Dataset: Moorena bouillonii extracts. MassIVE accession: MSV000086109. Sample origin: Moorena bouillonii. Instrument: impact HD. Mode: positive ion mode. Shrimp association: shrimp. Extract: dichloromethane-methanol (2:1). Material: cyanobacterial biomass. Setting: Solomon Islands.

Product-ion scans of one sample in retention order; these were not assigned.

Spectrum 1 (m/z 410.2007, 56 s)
peak|Peak m/z|rel. int.
1|308.164|999
2|410.201|719
3|310.163|340
4|276.216|273
5|309.166|209
6|119.059|91
7|272.186|83
8|311.166|43
9|163.089|36
10|139.010|35

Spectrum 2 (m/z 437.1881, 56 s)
peak|Peak m/z|rel. int.
1|437.188|999
2|148.089|420
3|149.093|60
4|194.101|28
5|133.063|21
6|303.106|17

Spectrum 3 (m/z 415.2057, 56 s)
peak|Peak m/z|rel. int.
1|119.059|999
2|120.063|112
3|135.055|106
4|107.057|87
5|310.161|82
6|311.164|55
7|117.042|40
8|91.023|35
9|412.198|34

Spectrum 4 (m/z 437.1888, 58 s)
peak|Peak m/z|rel. int.
1|437.188|999
2|148.088|330
3|149.093|39
4|303.106|31
5|133.062|26
6|194.098|25
7|114.101|14
8|273.068|11
9|119.061|11

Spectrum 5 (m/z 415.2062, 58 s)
peak|Peak m/z|rel. int.
1|119.059|999
2|120.062|188
3|135.056|116
4|107.057|110
5|310.161|103
6|311.166|101
7|412.198|57
8|133.040|37
9|91.024|36
10|117.043|33

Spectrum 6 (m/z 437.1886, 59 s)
peak|Peak m/z|rel. int.
1|437.188|999
2|148.089|185
3|303.111|45
4|149.090|22
5|105.039|16
6|196.022|15
7|194.104|13
8|140.083|11
9|182.009|11

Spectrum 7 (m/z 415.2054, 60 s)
peak|Peak m/z|rel. int.
1|119.059|999
2|135.055|145
3|120.063|112
4|310.164|98
5|413.197|83
6|311.161|79
7|107.057|71
8|412.197|57
9|117.044|36
10|105.042|31
11|91.022|31

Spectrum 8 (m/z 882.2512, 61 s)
peak|Peak m/z|rel. int.
1|196.024|999
2|385.137|582
3|214.035|549
4|182.008|488
5|140.083|433
6|186.093|428
7|126.065|402
8|399.153|336
9|824.226|330
10|200.019|320
11|171.986|310
12|822.228|238
13|200.111|211
14|189.997|195
15|573.199|189
16|214.126|171
17|823.232|162
18|786.250|148

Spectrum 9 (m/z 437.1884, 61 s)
peak|Peak m/z|rel. int.
1|437.190|999
2|148.089|426
3|182.008|126
4|200.019|116
5|171.987|111
6|126.066|75
7|196.026|71
8|214.034|65
9|303.112|57
10|135.996|54
11|133.066|49
12|327.148|39
13|242.006|36

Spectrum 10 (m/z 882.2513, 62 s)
peak|Peak m/z|rel. int.
1|196.024|999
2|214.036|577
3|385.136|498
4|126.066|419
5|200.020|366
6|182.007|354
7|186.093|267
8|399.151|267
9|140.083|258
10|822.225|229
11|171.985|228
12|189.997|206
13|824.226|199
14|786.255|189
15|200.111|131
16|144.078|128
17|823.232|125
18|158.096|109

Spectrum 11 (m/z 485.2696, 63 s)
peak|Peak m/z|rel. int.
1|485.270|999
2|161.072|54
3|223.085|54
4|67.021|52
5|95.056|52

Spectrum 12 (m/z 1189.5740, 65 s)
peak|Peak m/z|rel. int.
1|351.194|999
2|323.197|502
3|1189.574|330
4|321.182|317
5|349.177|307
6|807.350|268
7|352.197|247
8|808.357|170
9|1157.544|167
10|699.388|119
11|252.120|115
12|1158.551|111
13|762.327|91
14|779.353|81
15|322.188|80
16|1129.550|58
17|350.181|58
18|671.388|50
